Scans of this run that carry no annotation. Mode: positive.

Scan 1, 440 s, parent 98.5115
96.0085 (950)
95.0101 (143)
94.0121 (80)
91.9412 (90)
90.9499 (43)
87.0046 (1000)

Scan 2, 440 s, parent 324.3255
324.3282 (1000)
307.2879 (135)
307.1504 (131)
289.2765 (102)
285.2772 (146)
198.1834 (150)
177.1679 (113)
173.1575 (109)
158.1022 (109)
149.1310 (153)
128.1036 (146)
125.9859 (102)
125.1309 (175)
123.9604 (128)
111.1154 (182)
95.0844 (168)
93.0705 (113)
83.0818 (109)

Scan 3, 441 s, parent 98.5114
97.0075 (163)
96.0089 (1000)
95.0106 (91)
90.9457 (78)
87.9967 (61)
87.0031 (964)
86.0067 (69)
81.0663 (66)
80.9304 (102)

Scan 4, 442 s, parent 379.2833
379.2808 (1000)
377.3760 (32)
377.3413 (27)
377.2986 (29)
376.3208 (19)
369.7598 (24)
335.3162 (21)
321.1141 (27)
282.1751 (121)
281.1709 (274)
252.1388 (21)
216.0764 (20)
209.0765 (19)
183.9895 (26)
169.0855 (27)
150.0563 (30)
149.0215 (28)
97.0642 (19)

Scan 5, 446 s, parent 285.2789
285.2800 (1000)
283.2751 (68)
279.9025 (45)
265.2203 (46)
259.8900 (73)
241.8828 (62)
240.1083 (43)
221.1431 (45)
219.0537 (43)
215.9816 (43)
209.1943 (52)
195.1665 (43)
182.9798 (42)
153.1213 (46)
139.1145 (43)
125.0957 (53)
99.0769 (53)
85.0994 (78)

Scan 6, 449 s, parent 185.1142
185.1154 (1000)
183.2085 (53)
181.1204 (140)
168.1392 (56)
161.9679 (110)
161.0190 (113)
153.0913 (56)
134.9540 (103)
132.9615 (106)
126.0171 (73)
123.9633 (56)
97.0640 (40)

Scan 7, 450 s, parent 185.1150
185.1155 (1000)
167.1425 (128)
163.9677 (136)
160.0363 (92)
143.9552 (76)
142.9172 (64)
127.0519 (72)
122.0970 (84)
116.9723 (88)
75.9459 (56)

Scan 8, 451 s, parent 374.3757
374.3771 (1000)
372.3733 (41)
302.2881 (33)
289.2709 (28)
288.2612 (42)
261.2361 (31)
246.2173 (33)
232.2043 (37)
229.9922 (37)
204.1746 (49)
176.1494 (37)
172.0692 (33)
148.1150 (27)
143.0714 (27)
134.0948 (28)
131.0694 (40)
120.0816 (75)
113.0775 (28)

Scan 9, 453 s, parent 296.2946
296.2924 (1000)
288.2527 (82)
273.9130 (78)
268.9041 (78)
250.8840 (195)
249.9170 (74)
235.1336 (104)
230.9017 (104)
226.2275 (121)
213.0026 (82)
200.0680 (143)
193.9803 (121)
192.9973 (69)
182.1920 (108)
151.1044 (82)
125.0976 (113)
123.1148 (95)
96.0811 (113)

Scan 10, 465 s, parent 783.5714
780.5815 (51)
415.2762 (33)
414.2701 (149)
413.2676 (587)
394.3009 (250)
393.2965 (1000)
301.1394 (33)

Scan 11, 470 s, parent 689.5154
689.5175 (1000)
686.4869 (64)
553.5283 (52)
552.5353 (155)
551.5261 (42)
548.9106 (41)
517.4287 (52)
452.0293 (42)
404.1688 (55)
369.3477 (48)
349.2694 (45)
293.1674 (39)
256.0012 (46)
254.2841 (60)
179.0712 (39)
145.0250 (45)
125.0944 (51)
110.1106 (52)

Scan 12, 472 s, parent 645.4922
645.4908 (1000)
590.2678 (31)
585.4445 (28)
557.0883 (36)
555.2661 (27)
350.9833 (50)
294.2377 (28)
203.0885 (38)
198.0852 (38)
184.8901 (27)
171.0169 (34)
159.1263 (29)
139.0050 (27)
137.1319 (31)
134.0883 (33)
101.0698 (26)
97.0988 (39)
89.0609 (55)

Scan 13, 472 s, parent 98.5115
97.0087 (248)
96.0085 (1000)
92.8933 (153)
89.9361 (59)
87.1031 (162)
87.0054 (712)
86.0087 (158)

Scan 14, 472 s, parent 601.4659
601.4651 (1000)
315.0383 (19)
297.2372 (27)
295.1525 (29)
278.9076 (16)
255.1187 (18)
251.2036 (16)
210.9803 (19)
209.1039 (16)
206.1589 (26)
170.1857 (27)
169.0614 (27)
151.0723 (17)
135.0255 (16)
109.1046 (20)
97.0624 (16)
95.0865 (21)
89.0613 (16)

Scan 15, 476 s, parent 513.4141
513.4102 (1000)
510.3002 (48)
443.1970 (37)
442.1976 (81)
425.1896 (36)
411.0424 (39)
399.3198 (33)
384.3055 (35)
270.9857 (48)
257.9946 (44)
257.0002 (59)
256.0003 (115)
254.9645 (47)
253.0688 (33)
144.0327 (38)
138.0581 (35)
130.0381 (37)
109.0744 (38)

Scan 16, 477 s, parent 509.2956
509.2954 (726)
427.1979 (172)
425.2074 (420)
423.1884 (236)
342.1039 (137)
289.0025 (233)
275.0126 (210)
273.0110 (401)
270.9918 (261)
268.9851 (175)
258.0146 (143)
257.0111 (544)
256.0011 (162)
255.0011 (1000)
253.9826 (166)
252.9866 (207)
239.0086 (309)
227.0217 (252)

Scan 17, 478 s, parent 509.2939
509.2947 (345)
506.4299 (92)
426.2044 (175)
425.1955 (241)
424.1791 (122)
423.1887 (200)
340.1161 (98)
339.0945 (98)
273.0115 (113)
270.9916 (239)
257.0074 (507)
256.9783 (104)
254.9967 (1000)
252.9810 (92)
214.9818 (156)
211.0292 (160)
209.0032 (147)
123.0378 (102)

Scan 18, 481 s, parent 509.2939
509.2968 (428)
507.3725 (156)
506.4545 (144)
425.2016 (416)
423.1868 (376)
339.0964 (256)
290.9966 (156)
273.0064 (152)
262.8518 (160)
258.0230 (144)
257.0114 (532)
256.0001 (284)
254.9984 (1000)
252.9821 (296)
239.0042 (148)
229.0003 (160)
227.0167 (268)
210.9977 (136)

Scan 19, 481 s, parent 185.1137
185.1129 (1000)
163.9913 (74)
163.9032 (78)
161.9656 (155)
131.9554 (54)
123.9671 (159)

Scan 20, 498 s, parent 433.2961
433.2957 (1000)
283.0839 (69)
281.1029 (221)
267.0865 (111)
247.0103 (293)
232.9942 (137)
231.0136 (97)
228.9999 (406)
216.9989 (102)
214.9851 (193)
214.0049 (100)
213.0051 (402)
210.9891 (106)
198.9896 (226)
197.0100 (440)
196.9748 (116)
194.9939 (134)
178.9997 (75)

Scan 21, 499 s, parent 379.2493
379.2519 (541)
377.2559 (79)
363.1936 (51)
350.1680 (51)
295.1445 (148)
294.1455 (77)
293.1432 (126)
277.1446 (53)
263.3015 (65)
212.0654 (73)
212.0247 (53)
211.0619 (233)
210.0451 (266)
209.0479 (1000)
194.0514 (61)
193.0512 (89)
182.0823 (55)
107.0875 (73)

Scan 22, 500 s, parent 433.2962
433.2962 (1000)
351.1833 (47)
297.0985 (43)
283.0852 (58)
282.1053 (49)
281.1039 (186)
267.0882 (124)
247.0107 (120)
232.9948 (57)
231.0139 (45)
229.0000 (178)
214.9847 (100)
213.0049 (191)
210.9890 (41)
198.9900 (73)
197.0096 (158)
194.9944 (72)
180.9785 (34)

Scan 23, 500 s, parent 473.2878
473.2867 (370)
435.2897 (91)
434.2993 (245)
433.2975 (1000)
247.0108 (191)
232.9959 (131)
228.9990 (385)
214.9840 (369)
214.0069 (81)
213.0072 (331)
198.9890 (277)
197.0103 (268)
196.9776 (136)
194.9958 (148)
180.9768 (104)
171.0037 (68)
169.0342 (88)
164.9818 (64)

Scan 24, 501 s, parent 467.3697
467.3673 (1000)
435.2892 (68)
434.3023 (147)
433.2963 (420)
256.2009 (55)
254.1567 (49)
247.0117 (121)
232.9908 (105)
231.0186 (97)
230.2101 (53)
228.9992 (149)
214.9831 (115)
213.0056 (196)
197.0105 (102)
196.9728 (117)
194.9909 (144)
171.0176 (83)
135.1155 (90)

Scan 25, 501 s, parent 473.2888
473.2896 (716)
435.2970 (143)
434.2995 (436)
433.2972 (1000)
267.0890 (53)
247.0090 (101)
232.9961 (51)
229.0002 (224)
214.9840 (155)
213.0054 (164)
199.9893 (43)
198.9906 (131)
197.0087 (185)
196.9764 (54)
194.9939 (56)
180.9766 (60)
178.9981 (41)
164.9874 (44)

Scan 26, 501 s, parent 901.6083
435.2957 (163)
434.2989 (325)
433.2961 (1000)
283.0861 (63)
281.1031 (123)
267.0874 (169)
247.0100 (153)
232.9920 (66)
231.0115 (78)
229.0000 (325)
214.9857 (181)
214.0070 (66)
213.0051 (282)
210.9904 (62)
198.9904 (144)
197.0102 (297)
194.9932 (107)
178.9995 (56)

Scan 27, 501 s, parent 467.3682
467.3667 (1000)
435.2945 (70)
434.2990 (107)
433.2948 (382)
351.1754 (39)
231.0102 (50)
228.9975 (69)
216.9892 (39)
214.9843 (48)
213.0062 (135)
198.9943 (63)
197.0111 (111)
196.9758 (93)
194.9966 (49)
180.9809 (73)
178.9936 (38)
171.0148 (39)
164.9820 (43)

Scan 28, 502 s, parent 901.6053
435.2968 (147)
434.2979 (344)
433.2959 (1000)
283.0844 (32)
281.1051 (41)
267.0887 (55)
247.0116 (66)
231.0129 (35)
229.0000 (134)
214.9848 (75)
213.0057 (134)
210.9895 (45)
198.9904 (62)
197.0110 (77)
196.9747 (38)
194.9950 (51)
180.9767 (33)

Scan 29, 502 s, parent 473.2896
473.2907 (857)
435.2956 (155)
434.2956 (449)
433.2966 (1000)
247.0093 (195)
232.9949 (170)
230.0008 (166)
228.9991 (314)
216.9941 (150)
214.9847 (391)
214.0074 (140)
213.0035 (393)
210.9891 (131)
198.9891 (253)
197.0100 (354)
196.9743 (163)
194.9929 (183)
180.9808 (252)

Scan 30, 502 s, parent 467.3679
467.3704 (1000)
465.3918 (93)
465.2852 (114)
434.2971 (203)
433.2965 (694)
249.0139 (91)
247.0092 (101)
232.9932 (153)
230.9960 (149)
229.0017 (182)
214.9863 (130)
213.0019 (366)
210.1476 (74)
198.9864 (93)
197.0067 (192)
196.9732 (72)
195.9928 (126)
194.9951 (87)

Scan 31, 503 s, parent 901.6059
435.2957 (71)
434.2957 (272)
433.2964 (1000)
283.0840 (65)
267.0891 (118)
247.0103 (92)
232.9942 (78)
228.9996 (294)
216.9947 (53)
214.9847 (130)
213.0051 (263)
198.9864 (150)
198.0097 (51)
197.0093 (215)
196.9732 (97)
194.9965 (167)
182.9924 (56)
180.9764 (62)

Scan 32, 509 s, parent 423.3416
423.3421 (1000)
421.3432 (146)
421.2377 (172)
363.1763 (108)
293.0465 (101)
267.1604 (69)
252.2401 (172)
221.0755 (77)
212.2368 (111)
195.0693 (69)
189.1629 (87)
153.0444 (90)
128.0646 (69)
127.9867 (74)
113.0208 (79)
102.0943 (82)
101.0573 (69)
81.0721 (82)

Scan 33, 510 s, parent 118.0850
118.0849 (1000)
92.0439 (105)
76.9383 (51)

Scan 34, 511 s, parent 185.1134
185.1138 (1000)
176.0255 (32)
163.9864 (78)
162.9961 (114)
148.9612 (98)
143.0838 (38)
134.9591 (50)
115.9623 (52)
109.0644 (50)

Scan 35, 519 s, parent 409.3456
409.3488 (1000)
407.3449 (91)
407.1908 (121)
366.1166 (97)
363.2407 (107)
349.1757 (107)
294.1363 (84)
249.0198 (114)
241.1612 (205)
237.2232 (131)
235.0905 (94)
226.2162 (87)
190.1696 (91)
175.0999 (107)
165.0815 (101)
156.1269 (124)
131.9486 (94)
123.0810 (91)

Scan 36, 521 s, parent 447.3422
447.3463 (1000)
445.4604 (119)
445.3350 (103)
444.4496 (110)
409.3442 (67)
387.3677 (63)
348.3436 (72)
293.9445 (63)
266.2509 (99)
205.0176 (70)
175.1510 (65)
167.0308 (67)
149.0230 (881)
138.1262 (105)
110.0754 (63)
110.0575 (65)
99.1151 (70)
97.0613 (96)

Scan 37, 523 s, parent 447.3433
447.3441 (1000)
445.4455 (31)
445.3987 (18)
445.3630 (22)
445.3105 (16)
445.2491 (11)
432.4153 (33)
291.2765 (19)
291.2293 (12)
281.0985 (13)
249.2020 (18)
226.2478 (14)
198.2197 (15)
167.0330 (15)
149.0185 (27)
121.0983 (13)
110.0833 (16)
85.1024 (13)

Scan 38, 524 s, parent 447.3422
447.3416 (1000)
445.4448 (25)
445.3904 (15)
445.3523 (36)
445.2854 (16)
444.4494 (20)
444.3413 (16)
443.2184 (15)
433.4162 (11)
432.4184 (39)
430.4426 (12)
321.2001 (12)
281.1057 (10)
277.2540 (22)
249.2028 (12)
203.1246 (18)
149.0210 (30)
85.0968 (17)

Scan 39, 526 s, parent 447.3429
447.3433 (993)
445.4488 (92)
445.3631 (36)
445.3369 (38)
347.3511 (41)
347.1029 (33)
333.3249 (50)
278.2712 (62)
235.2191 (46)
221.1968 (36)
193.0714 (37)
167.0327 (222)
150.0233 (34)
149.0218 (1000)
141.1679 (52)
122.0812 (43)
121.0274 (39)
99.1162 (40)

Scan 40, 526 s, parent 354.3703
354.3731 (1000)
352.2718 (60)
332.0277 (44)
298.3091 (44)
258.1101 (50)
253.0918 (44)
211.1721 (60)
179.1730 (55)
173.9813 (46)
142.1250 (50)
135.0785 (64)
125.0597 (62)
123.0403 (80)
88.0719 (60)
85.0617 (69)
84.0840 (60)
83.0494 (62)
82.0712 (71)

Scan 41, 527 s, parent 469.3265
469.3265 (1000)
467.2750 (57)
464.6962 (44)
386.3042 (42)
329.1745 (238)
329.1415 (44)
267.1191 (43)
247.1318 (57)
243.1850 (47)
221.1218 (43)
208.1111 (40)
207.0981 (169)
193.0803 (43)
189.0168 (82)
182.1587 (39)
165.0856 (76)
125.0550 (42)
95.0842 (51)

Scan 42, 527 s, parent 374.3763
374.3761 (1000)
372.3230 (223)
372.2519 (17)
288.2578 (18)
274.2512 (32)
260.2355 (27)
226.2481 (39)
219.1941 (33)
218.1877 (27)
204.1683 (21)
148.0837 (21)
147.0992 (18)
147.0786 (23)
146.0927 (136)
128.0614 (30)
121.0839 (34)
120.0788 (32)
119.0830 (37)

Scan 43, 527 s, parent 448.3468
448.3448 (294)
361.3669 (63)
333.3242 (36)
321.1999 (36)
319.3134 (56)
305.2981 (56)
292.2846 (42)
291.2781 (92)
277.2645 (81)
249.2303 (67)
234.0401 (35)
221.2012 (67)
177.0797 (40)
167.0333 (152)
150.0263 (70)
149.0214 (1000)
121.0334 (46)
95.0851 (40)

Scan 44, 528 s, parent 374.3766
374.3757 (1000)
372.3235 (312)
264.0367 (20)
260.2419 (59)
259.9106 (23)
246.2213 (40)
232.1987 (42)
226.2557 (41)
218.1905 (74)
204.1710 (25)
148.0854 (20)
147.0798 (62)
146.0954 (152)
131.0710 (39)
130.0090 (22)
129.0630 (46)
120.0832 (44)
119.0841 (118)

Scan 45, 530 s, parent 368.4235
368.4236 (1000)
366.3752 (93)
366.2810 (86)
366.1601 (74)
324.3420 (66)
237.1142 (86)
227.0152 (66)
221.1132 (74)
209.0944 (74)
180.1738 (64)
174.0792 (74)
168.1354 (110)
156.1359 (76)
151.0346 (71)
144.0812 (69)
137.0591 (61)
123.0413 (100)
113.0597 (74)

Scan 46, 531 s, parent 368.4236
368.4234 (1000)
366.3682 (48)
366.3491 (40)
349.2560 (73)
333.2007 (39)
325.0793 (37)
321.9523 (45)
240.1751 (40)
225.1061 (36)
183.0876 (37)
181.0894 (33)
173.0980 (35)
172.1682 (63)
138.1250 (48)
123.0385 (75)
121.9598 (36)
111.1191 (35)
85.1014 (36)

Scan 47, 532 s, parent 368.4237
368.4219 (1000)
366.4095 (39)
366.3681 (112)
351.2737 (31)
349.2096 (49)
324.3242 (50)
313.3193 (33)
289.1681 (49)
278.1425 (33)
272.1959 (35)
251.1621 (30)
198.9919 (30)
183.0728 (34)
175.1434 (41)
170.1542 (31)
145.0976 (30)
137.0586 (59)
99.0453 (33)

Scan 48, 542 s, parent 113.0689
113.0700 (1000)
98.0257 (49)
98.0130 (75)
83.0609 (264)

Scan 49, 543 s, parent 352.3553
352.3560 (1000)
336.1501 (54)
293.1389 (56)
252.0300 (56)
224.0999 (54)
223.0558 (63)
209.0766 (68)
204.0714 (58)
185.0905 (72)
165.0470 (65)
135.1147 (54)
127.1304 (56)
126.1295 (231)
126.1093 (54)
123.0731 (56)
121.0994 (63)
98.0939 (68)
84.0799 (117)

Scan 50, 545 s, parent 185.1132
185.1131 (1000)
183.0549 (25)
172.9809 (27)
170.0668 (34)
163.9859 (137)
162.9873 (125)
161.9784 (27)
161.9357 (50)
142.0604 (55)
134.9601 (21)
133.9713 (37)
127.0770 (37)
126.0532 (42)
122.9612 (31)
116.9758 (40)

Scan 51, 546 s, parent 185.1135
185.1120 (1000)
172.9317 (30)
169.0761 (42)
163.9812 (102)
163.0192 (44)
162.9914 (57)
144.9803 (44)
121.9675 (33)
114.9527 (65)

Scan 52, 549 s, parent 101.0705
101.0704 (1000)
82.9357 (177)

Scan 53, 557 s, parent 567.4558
567.4570 (1000)
565.5645 (40)
564.4852 (69)
437.2713 (40)
371.1704 (33)
340.1910 (39)
311.0228 (35)
284.2982 (39)
282.2780 (50)
281.2918 (35)
263.1871 (40)
253.0990 (40)
237.1324 (35)
219.0564 (36)
209.0726 (33)
177.0946 (46)
155.1011 (39)
150.0674 (51)

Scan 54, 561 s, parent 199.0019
199.0048 (247)
159.9716 (95)
148.9759 (1000)
107.9488 (118)

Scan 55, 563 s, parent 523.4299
523.4329 (1000)
521.3635 (70)
520.5120 (70)
480.8218 (70)
387.3741 (58)
363.2892 (58)
300.1892 (70)
295.1581 (65)
284.1176 (58)
282.2251 (77)
234.1967 (97)
221.1116 (75)
206.0076 (97)
191.1066 (56)
172.9863 (63)
125.0168 (73)
113.0688 (82)
98.0630 (77)

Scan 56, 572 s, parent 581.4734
581.4733 (1000)
579.4523 (15)
579.3676 (11)
578.4761 (14)
578.4437 (14)
415.2384 (9)
412.3959 (8)
365.1877 (8)
311.1412 (9)
295.1386 (8)
285.2666 (11)
223.1054 (7)
222.8906 (7)
221.1158 (10)
215.0561 (8)
185.2105 (8)
161.1018 (11)
97.1027 (7)

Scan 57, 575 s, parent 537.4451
537.4470 (1000)
535.2839 (41)
534.4041 (49)
436.7696 (33)
389.2288 (28)
355.2349 (28)
341.2289 (26)
337.0508 (25)
321.1665 (25)
292.3115 (29)
291.1561 (27)
281.2403 (29)
279.1172 (55)
258.2183 (38)
256.1166 (34)
211.1159 (37)
171.0975 (36)
148.9764 (25)

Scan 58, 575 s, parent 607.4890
607.4888 (1000)
605.4886 (17)
605.3234 (16)
570.3751 (14)
559.4565 (14)
549.1166 (16)
519.3200 (15)
508.3467 (16)
432.2129 (14)
403.3172 (17)
310.2793 (16)
309.2848 (13)
283.1181 (18)
271.0017 (14)
218.1014 (27)
177.0862 (13)
145.1022 (13)
123.0441 (13)

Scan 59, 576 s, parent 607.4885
607.4888 (1000)
605.4127 (24)
604.5065 (23)
604.3986 (31)
604.3589 (28)
603.5703 (25)
563.9387 (24)
547.3905 (27)
493.2167 (36)
412.2192 (42)
409.2424 (28)
362.1448 (23)
316.2270 (34)
313.1498 (30)
251.0867 (22)
179.1207 (29)
117.0922 (24)
83.0835 (31)

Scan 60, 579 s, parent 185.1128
185.1126 (1000)
173.9808 (47)
164.9847 (45)
163.9852 (170)
162.9905 (394)
162.9396 (53)
122.9560 (60)

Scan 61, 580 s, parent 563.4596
563.4644 (1000)
561.4838 (67)
561.3946 (41)
561.1025 (30)
560.8105 (40)
498.9741 (35)
428.7074 (34)
423.3197 (25)
416.9134 (25)
407.2490 (30)
349.2747 (42)
331.2199 (34)
284.9867 (39)
255.1194 (28)
233.1438 (27)
188.0016 (48)
158.0951 (40)
125.0595 (29)

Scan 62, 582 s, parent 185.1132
185.1129 (1000)
180.9546 (58)
173.9806 (54)
163.9865 (80)
162.9904 (416)
122.9599 (63)
121.9682 (71)

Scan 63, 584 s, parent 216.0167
194.9970 (267)
193.0015 (1000)
173.9867 (189)
164.9889 (111)
162.9930 (121)
160.9676 (156)
150.9742 (156)
149.0119 (94)
148.9749 (414)
133.9241 (88)

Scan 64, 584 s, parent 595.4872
595.4875 (1000)
593.3136 (39)
415.1004 (31)
391.2455 (37)
388.4053 (31)
359.1966 (31)
353.1731 (33)
325.1405 (42)
296.1160 (55)
239.2300 (39)
220.1370 (39)
211.2413 (34)
208.1033 (40)
198.2184 (33)
195.0966 (34)
183.0977 (33)
130.1640 (42)
123.0356 (30)

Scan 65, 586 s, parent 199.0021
199.0021 (1000)
176.9653 (45)
175.9828 (100)
175.9660 (55)
170.9569 (27)
158.9598 (36)
150.9720 (130)
149.9765 (36)
148.9750 (495)

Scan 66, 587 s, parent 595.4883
595.4886 (1000)
592.4885 (24)
448.1986 (18)
410.1542 (18)
409.2231 (17)
397.2196 (18)
376.1657 (16)
367.2811 (22)
276.1555 (18)
257.2321 (16)
255.2345 (29)
238.9502 (19)
185.1556 (26)
167.0378 (26)
163.0184 (20)
135.0986 (16)
126.0530 (20)
121.0630 (32)

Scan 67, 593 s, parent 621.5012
621.5056 (1000)
619.4249 (36)
618.5932 (44)
579.3237 (24)
471.0591 (24)
359.2358 (29)
317.2000 (24)
289.2229 (27)
289.1805 (31)
274.0019 (30)
259.0125 (28)
230.0827 (29)
214.1580 (26)
191.1749 (37)
176.1052 (33)
145.0998 (26)
116.0817 (31)
101.0697 (62)

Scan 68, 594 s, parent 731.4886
729.5504 (101)
728.4818 (71)
688.4412 (260)
687.4407 (897)
686.4363 (1000)
685.4343 (115)
664.4515 (88)
663.4652 (82)
663.4390 (78)
659.5023 (73)
607.4001 (84)
495.2710 (145)
439.1977 (143)
433.3063 (69)
383.1417 (120)
351.2177 (86)
327.0758 (272)
251.0466 (92)

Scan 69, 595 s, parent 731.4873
731.4849 (72)
688.4402 (245)
688.3972 (96)
687.4440 (779)
686.4405 (1000)
685.4462 (96)
664.4569 (153)
663.4547 (225)
608.3994 (80)
607.3945 (74)
496.2560 (94)
495.2645 (185)
495.1966 (80)
440.1970 (129)
439.1931 (147)
383.1404 (151)
327.0763 (92)
297.1341 (78)

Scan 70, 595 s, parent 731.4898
731.4992 (64)
705.4428 (53)
688.4393 (240)
687.4404 (1000)
686.4353 (788)
686.3575 (53)
685.4197 (64)
663.4477 (189)
607.3911 (73)
551.3304 (93)
496.2676 (129)
495.2603 (321)
439.2038 (166)
383.1401 (78)
328.0826 (50)
327.0794 (84)
292.2295 (51)
123.0389 (56)

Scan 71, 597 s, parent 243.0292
243.0291 (1000)
219.8719 (70)
219.0140 (85)
218.9326 (79)
199.1234 (91)
199.0087 (91)
194.9965 (179)
193.0004 (504)
184.1111 (70)
148.9751 (437)
144.9809 (79)
135.9802 (76)
124.9650 (53)
123.9665 (59)
121.9637 (73)
107.9661 (147)
104.9896 (56)
103.1288 (65)

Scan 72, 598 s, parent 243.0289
243.0269 (1000)
212.0041 (76)
204.9852 (105)
199.1785 (87)
194.9974 (326)
193.0307 (80)
193.0022 (743)
187.0984 (72)
182.8885 (54)
174.8051 (40)
164.9870 (65)
163.9918 (127)
158.9698 (80)
150.9733 (272)
148.9727 (243)
144.0807 (83)
143.0474 (69)
121.9643 (91)

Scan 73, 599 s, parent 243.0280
243.0262 (783)
219.8629 (75)
211.0068 (108)
202.9925 (54)
201.1121 (75)
201.0011 (117)
199.0030 (105)
195.0004 (476)
194.9484 (72)
193.0000 (1000)
192.9710 (93)
192.0592 (81)
172.1023 (87)
162.9884 (172)
160.9769 (157)
150.9720 (292)
148.9764 (774)
107.9635 (66)

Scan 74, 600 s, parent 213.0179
213.0195 (506)
189.0110 (43)
172.9846 (59)
164.9891 (160)
163.9935 (31)
162.9913 (1000)
148.9751 (250)

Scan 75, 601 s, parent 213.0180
213.0171 (1000)
201.1367 (34)
172.9873 (132)
164.9886 (425)
163.9954 (77)
162.9916 (991)
160.9699 (31)
158.9723 (33)
150.9742 (55)
149.9805 (92)
148.9747 (259)
121.9641 (33)

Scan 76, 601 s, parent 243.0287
243.0286 (1000)
198.9998 (68)
195.0008 (114)
194.0395 (23)
194.0050 (82)
193.0007 (552)
192.0129 (38)
186.0114 (69)
176.9892 (28)
162.9916 (180)
162.8998 (25)
161.9819 (47)
160.9744 (224)
158.9680 (70)
150.9718 (138)
148.9759 (516)
121.9655 (30)
111.0554 (22)

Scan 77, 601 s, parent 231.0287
221.0183 (39)
192.9963 (39)
190.0106 (73)
182.9968 (47)
173.9858 (236)
172.9986 (82)
172.9784 (37)
171.9933 (951)
171.9628 (51)
161.9903 (47)
158.9721 (82)
150.9742 (466)
150.1007 (39)
148.9752 (1000)
139.9771 (45)
138.1138 (39)
123.9657 (52)
121.9638 (64)

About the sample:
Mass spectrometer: maXis
Method: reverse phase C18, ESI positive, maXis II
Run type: blank
Study: twin study
Repository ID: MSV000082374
